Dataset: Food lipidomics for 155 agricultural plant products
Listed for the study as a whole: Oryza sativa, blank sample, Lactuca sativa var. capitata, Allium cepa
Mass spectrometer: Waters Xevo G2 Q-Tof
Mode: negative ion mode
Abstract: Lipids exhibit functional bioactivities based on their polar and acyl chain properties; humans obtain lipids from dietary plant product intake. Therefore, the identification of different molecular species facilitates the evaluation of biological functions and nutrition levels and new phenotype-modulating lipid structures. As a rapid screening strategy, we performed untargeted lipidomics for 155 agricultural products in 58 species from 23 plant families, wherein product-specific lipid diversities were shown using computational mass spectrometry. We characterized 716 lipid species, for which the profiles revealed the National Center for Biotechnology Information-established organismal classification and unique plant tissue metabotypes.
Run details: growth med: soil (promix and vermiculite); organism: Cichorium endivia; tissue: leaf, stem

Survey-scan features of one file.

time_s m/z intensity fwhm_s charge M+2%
499 698.483 3.4e2 1 - -
499 687.676 1.9e2 3 - -
499 793.427 1.8e2 2 - -
500 127.051 2.4e2 3 - -
500 672.458 2.2e2 2 - -
500 159.974 2.0e2 2 - -
500 123.058 1.9e2 3 - -
500 939.563 2.0e2 1 - -
500 195.813 1.9e2 3 - -
501 684.644 4.7e2 2 - -
501 753.425 1.6e2 4 - -
501 697.477 4.4e2 4 - -
501 694.457 3.6e2 1 - -
501 485.289 2.2e2 1 - -
501 157.933 2.7e2 2 - -
501 144.885 1.8e2 2 - -
502 219.845 1.7e2 2 - -
502 123.055 1.6e2 4 - -
502 142.884 2.9e2 1 - -
502 870.629 2.7e2 1 - -
502 673.468 1.8e2 2 - -
502 1021.818 1.6e2 3 - -
502 938.534 3.2e2 3 - -
502 106.040 3.0e2 3 - -
502 195.811 2.5e2 2 - -
503 937.548 2.3e2 1 - -
503 139.011 2.2e2 1 - -
503 670.446 1.7e2 2 - -
503 758.458 2.3e2 1 - -
503 815.429 2.1e2 1 - -
503 148.054 2.1e2 2 - -
503 697.480 4.4e2 4 - -
504 791.411 4.8e2 3 - -
504 169.879 1.6e2 3 - -
504 197.807 2.7e2 5 - -
505 669.452 6.6e2 10 - -
505 683.635 3.9e2 3 - -
505 138.020 3.7e2 1 - -
505 952.530 1.7e2 5 - -
505 134.033 1.8e2 4 - -
505 793.440 2.7e2 2 - -
505 106.043 1.9e2 3 - -
506 219.841 4.0e2 2 - -
506 1011.831 2.2e2 2 - -
506 320.718 2.8e2 5 - -
506 120.057 1.7e2 1 - -
506 815.417 2.1e2 3 - -
506 545.494 1.6e2 1 - -
506 324.712 1.5e2 1 - -
507 937.537 3.9e2 1 1 -
507 187.944 2.7e2 3 - -
507 142.881 3.2e2 2 - -
507 673.481 3.5e2 3 - -
507 139.005 1.6e2 3 - -
507 691.443 4.1e2 1 - -
508 144.882 3.9e2 3 - -
508 322.718 3.2e2 3 - -
508 106.040 2.7e2 1 - -
508 195.813 2.5e2 5 - -
509 670.455 1.9e2 2 - -
509 757.450 1.7e2 2 - -
509 699.498 2.6e2 1 - -
509 938.537 2.6e2 4 - -
510 813.394 1.8e2 3 - -
510 146.968 2.4e2 3 - -
510 870.616 1.6e2 1 - -
510 698.477 1.6e2 5 - -
511 793.413 4.5e2 1 - -
511 669.445 4.0e2 2 - -
511 187.938 1.6e2 4 - -
511 697.472 5.5e2 2 - -
511 694.449 4.3e2 5 - -
512 727.403 1.6e2 2 - -
512 110.035 1.8e2 2 - -
512 780.444 1.5e2 1 - -
512 697.483 4.3e2 2 - -
512 758.457 2.2e2 1 - -
512 187.945 1.9e2 4 - -
513 673.473 3.1e2 7 - -
513 769.448 1.6e2 2 - -
513 669.453 6.8e2 3 - -
513 195.811 4.1e2 1 - -
513 109.043 6.0e2 2 - -
514 243.949 3.1e2 1 - -
514 937.555 2.3e2 2 - -
514 829.700 3.0e2 4 - -
514 130.042 1.8e2 3 - -
514 940.534 1.7e2 1 - -
515 320.716 2.0e2 3 - -
515 697.477 3.5e2 1 - -
516 829.715 3.5e2 2 1 -
516 670.458 3.4e2 3 - -
516 951.509 2.1e2 2 - -
516 100.932 5.6e2 4 - -
516 199.806 2.7e2 2 - -
516 112.996 1.6e2 3 - -
516 322.713 2.3e2 4 - -
516 769.432 1.9e2 2 - -
517 158.977 6.3e2 2 - -
517 793.432 2.9e2 2 - -
517 698.486 2.9e2 4 - -
517 697.471 5.0e2 4 - -
517 121.042 1.5e2 1 - -
518 672.464 6.1e2 6 - -
518 734.453 1.8e2 2 - -
518 123.058 2.9e2 1 - -
518 197.808 3.1e2 3 - -
519 692.433 2.1e2 2 - -
519 182.836 1.5e2 3 - -
519 148.051 2.1e2 2 - -
519 485.276 1.8e2 2 - -
520 320.717 3.0e2 6 - -
520 758.459 3.7e2 1 - -
520 144.887 2.1e2 3 - -
520 697.488 4.7e2 2 - -
520 187.943 2.4e2 2 - -
520 322.711 1.7e2 2 - -
520 157.933 1.6e2 2 - -
521 669.454 5.0e2 9 - -
521 134.035 1.7e2 2 - -
521 692.451 1.5e2 2 - -
521 619.636 2.2e2 2 - -
521 106.042 1.8e2 2 - -
521 673.476 2.5e2 3 - -
521 231.930 1.9e2 2 - -
522 157.929 1.8e2 2 - -
522 221.851 1.5e2 3 - -
522 199.805 2.5e2 2 - -
522 197.814 2.0e2 2 - -
522 137.029 3.2e2 2 - -
522 953.508 2.0e2 2 - -
523 195.815 2.5e2 4 - -
523 697.481 6.2e2 2 1 29
523 782.467 1.6e2 2 - -
523 142.885 1.5e2 1 - -
523 670.449 2.5e2 1 - -
523 322.717 3.1e2 3 - -
523 754.435 1.9e2 3 - -
524 1448.039 3.9e2 2 - -
524 123.055 2.5e2 2 - -
524 148.053 2.1e2 3 - -
524 791.419 2.1e2 4 - -
524 734.467 2.9e2 1 - -
524 1047.820 2.8e2 2 - -
524 1450.054 1.8e2 3 - -
524 485.267 1.6e2 1 - -
524 134.037 1.5e2 5 - -
525 1449.028 2.8e2 3 - -
525 322.712 1.7e2 2 - -
525 136.052 3.1e2 2 - -
526 123.059 2.6e2 1 - -
526 870.608 3.6e2 2 - -
526 1048.843 2.4e2 2 - -
526 1048.831 2.6e2 2 - -
526 758.462 1.9e2 2 - -
526 139.007 2.3e2 2 - -
527 219.846 1.5e2 2 - -
527 106.040 4.1e2 2 - -
527 157.932 2.9e2 1 - -
527 793.449 1.6e2 2 - -
527 158.978 5.4e2 8 - -
527 123.056 2.4e2 1 - -
527 734.460 1.7e2 2 - -
527 739.444 2.5e2 2 - -
528 673.478 3.0e2 1 - -
528 137.028 2.7e2 2 - -
528 159.978 2.3e2 2 - -
528 195.815 2.2e2 2 - -
528 146.968 1.8e2 1 - -
528 697.486 4.3e2 1 - -
528 793.430 2.2e2 3 - -
528 670.461 4.0e2 2 - -
528 951.502 1.7e2 2 - -
529 938.540 3.8e2 2 - -
529 112.042 2.7e2 1 - -
529 669.447 6.3e2 6 - -
529 698.485 2.3e2 2 - -
529 1049.844 3.0e2 2 - -
529 101.933 2.4e2 2 - -
529 187.944 2.3e2 2 - -
530 142.884 2.2e2 2 - -
530 322.722 1.8e2 3 - -
530 148.051 1.7e2 1 - -
530 756.441 1.7e2 1 - -
530 694.446 7.0e2 1 - -
530 144.883 4.7e2 2 - -
530 691.437 2.3e2 2 - -
530 791.420 1.8e2 3 1 -
530 139.011 2.0e2 3 - -
531 617.622 5.0e2 2 - -
531 952.510 1.5e2 1 - -
531 734.449 3.3e2 2 - -
531 219.846 2.7e2 4 - -
532 1051.862 2.2e2 2 - -
533 697.479 4.6e2 5 - -
533 320.714 3.5e2 3 - -
533 144.879 2.4e2 2 - -
533 195.816 2.4e2 2 - -
533 106.038 2.2e2 2 - -
533 324.716 1.6e2 3 - -
533 698.498 2.5e2 1 - -
534 791.414 2.6e2 2 - -
534 952.538 1.9e2 1 - -
534 669.458 7.4e2 1 - -
534 158.975 6.3e2 6 - -
534 692.434 2.5e2 2 - -
535 139.009 2.1e2 4 - -
535 142.885 5.5e2 1 - -
535 182.840 2.5e2 2 - -
535 147.065 2.0e2 2 - -
535 197.806 2.5e2 3 - -
535 952.509 1.6e2 1 - -
535 698.478 3.0e2 2 - -
535 670.462 2.2e2 2 - -
535 107.025 2.2e2 2 - -
536 123.052 1.5e2 1 - -
536 1404.000 1.7e2 2 - -
536 106.041 3.2e2 3 - -
536 322.713 2.6e2 3 - -
536 150.066 1.7e2 2 - -
537 669.449 5.5e2 2 - -
537 1403.009 2.3e2 3 - -
537 692.441 3.4e2 2 - -
537 670.456 1.9e2 3 - -
537 951.512 1.6e2 3 - -
538 938.544 2.2e2 3 - -
538 951.533 2.0e2 1 - -
538 734.442 1.6e2 2 - -
538 112.999 1.5e2 1 - -
538 673.463 2.1e2 3 - -
539 109.043 6.4e2 2 - -
539 669.458 5.7e2 4 - -
539 951.499 3.3e2 1 - -
539 197.808 3.1e2 2 - -
539 697.485 5.8e2 3 - -
539 937.542 2.7e2 8 - -
539 939.552 2.4e2 2 - -
539 945.833 2.2e2 3 - -
539 769.429 1.9e2 2 - -
539 127.053 1.6e2 5 - -
540 219.849 2.8e2 2 - -
540 187.943 2.2e2 1 - -
540 320.717 2.4e2 4 - -
540 939.533 1.8e2 2 - -
540 124.053 2.1e2 2 - -
540 106.039 2.1e2 3 - -
540 485.283 1.7e2 2 - -
541 144.881 3.7e2 2 - -
541 107.025 2.0e2 2 - -
541 763.443 1.6e2 2 - -
541 195.814 2.1e2 2 - -
541 758.463 1.8e2 1 - -
541 123.060 1.5e2 2 - -
541 158.974 6.9e2 6 - -
541 106.044 3.7e2 1 - -
541 226.901 2.0e2 1 - -
541 130.041 1.6e2 2 - -
542 696.472 5.7e2 1 - -
542 1446.068 3.4e2 1 - -
542 670.451 2.8e2 3 - -
542 946.834 3.7e2 3 - -
542 322.725 2.0e2 2 - -
542 698.497 1.7e2 2 - -
542 1401.984 1.6e2 3 - -
542 142.882 3.3e2 4 - -
542 946.845 2.4e2 3 - -
542 939.546 2.2e2 2 - -
543 1030.805 1.6e2 2 1 -
543 953.538 1.5e2 2 - -
543 219.841 1.5e2 2 - -
543 938.552 3.1e2 1 - -
544 756.454 2.4e2 2 - -
544 670.463 2.0e2 2 - -
544 127.048 1.7e2 2 - -
544 1506.057 1.5e2 3 - -
544 791.407 2.0e2 1 - -
545 672.474 5.1e2 2 - -
545 937.529 2.9e2 4 - -
545 322.718 2.6e2 3 - -
545 1477.085 2.5e2 2 - -
545 123.054 1.8e2 2 - -
545 673.487 1.6e2 2 - -
545 134.035 2.9e2 3 - -
545 148.051 1.7e2 4 - -
545 691.433 3.2e2 2 - -
545 670.452 2.4e2 1 - -
545 219.847 2.4e2 1 - -
546 951.511 4.0e2 2 1 -
546 322.712 1.9e2 2 - -
546 669.453 5.0e2 6 - -
547 691.438 3.9e2 3 - -
547 729.426 2.5e2 2 - -
547 793.429 1.9e2 7 - -
547 142.884 2.9e2 2 - -
547 136.051 2.6e2 1 - -
547 1478.069 1.8e2 2 - -
548 545.500 2.9e2 1 - -
548 938.543 3.4e2 2 - -
548 106.040 2.0e2 3 - -
548 322.719 2.3e2 2 - -
548 670.463 2.0e2 3 - -
549 144.883 3.2e2 5 - -
549 780.445 2.7e2 1 - -
549 672.472 5.2e2 4 - -
549 937.549 2.4e2 1 - -
549 219.844 1.9e2 2 - -
550 673.464 4.8e2 1 - -
550 670.446 2.9e2 5 - -
550 756.446 2.5e2 1 - -
550 763.458 1.7e2 2 - -
550 195.815 2.9e2 5 - -
550 870.628 1.7e2 2 - -
550 1477.102 2.9e2 1 - -
550 1476.070 2.0e2 2 - -
551 951.511 2.0e2 3 - -
551 754.434 1.6e2 2 - -
551 697.479 5.0e2 6 - -
551 673.488 3.2e2 2 1 -
551 865.697 2.8e2 2 - -
551 699.496 2.2e2 1 1 -
551 101.933 1.6e2 3 - -
551 106.041 2.3e2 4 - -
552 669.445 7.0e2 4 - -
552 647.652 2.4e2 2 - -
552 322.717 2.4e2 5 - -
552 320.718 2.9e2 4 - -
552 197.809 1.8e2 5 - -
553 123.055 2.7e2 2 - -
553 937.525 2.3e2 3 - -
553 134.037 2.5e2 4 - -
553 136.050 2.0e2 3 - -
553 691.428 2.7e2 2 - -
553 826.656 2.0e2 2 - -
553 110.037 1.7e2 3 - -
554 866.679 4.5e2 3 - -
554 142.882 2.3e2 2 - -
555 324.712 1.7e2 2 - -
555 793.440 2.0e2 2 - -
555 700.494 1.5e2 1 - -
555 780.435 2.3e2 2 - -
556 669.459 5.2e2 2 - -
556 756.466 2.1e2 3 - -
556 106.039 2.6e2 2 - -
556 322.711 1.9e2 2 - -
556 144.884 4.7e2 1 - -
556 976.818 4.6e2 4 1 -
556 485.285 2.7e2 1 - -
557 197.814 1.9e2 2 - -
557 100.935 4.8e2 2 - -
557 670.465 1.9e2 4 - -
557 647.678 3.3e2 2 - -
557 322.723 2.0e2 3 - -
558 195.812 2.7e2 3 - -
558 672.473 7.2e2 6 - -
558 320.713 1.8e2 5 - -
558 136.053 1.8e2 1 - -
558 691.426 3.3e2 2 - -
558 870.625 2.1e2 2 - -
558 224.899 1.6e2 1 - -
559 758.473 1.8e2 3 - -
559 692.441 1.8e2 1 - -
559 755.431 1.7e2 2 - -
559 694.453 5.0e2 4 - -
560 1430.019 2.2e2 2 - -
560 734.462 1.8e2 1 - -
560 187.937 1.6e2 2 - -
560 975.828 3.0e2 4 1 -
560 219.844 2.8e2 3 - -
561 646.651 3.2e2 1 - -
561 1431.030 2.8e2 1 - -
561 793.434 1.5e2 2 - -
561 670.455 3.5e2 2 - -
561 139.009 1.6e2 2 - -
562 123.057 4.1e2 2 - -
562 137.012 3.4e2 1 - -
562 1431.065 1.6e2 1 - -
562 673.482 3.1e2 1 - -
562 937.540 2.9e2 4 - -
562 699.493 2.4e2 2 - -
562 669.458 4.8e2 2 - -
562 286.754 2.5e2 2 - -
562 671.684 2.0e2 2 - -
562 107.024 1.9e2 1 - -
562 130.043 1.6e2 1 - -
562 974.802 3.7e2 2 - -
562 181.942 1.6e2 1 - -
563 769.443 3.3e2 2 - -
563 485.279 2.5e2 1 - -
563 951.501 1.8e2 3 - -
563 645.649 1.7e2 1 - -
563 951.516 2.1e2 4 - -
563 288.751 1.5e2 1 - -
564 136.047 2.7e2 1 - -
564 320.714 2.7e2 2 - -
564 144.877 1.6e2 2 - -
564 197.811 2.8e2 1 - -
564 322.719 2.5e2 1 - -
564 939.550 2.3e2 2 - -
564 134.038 1.9e2 1 - -
565 180.839 7.2e2 3 - -
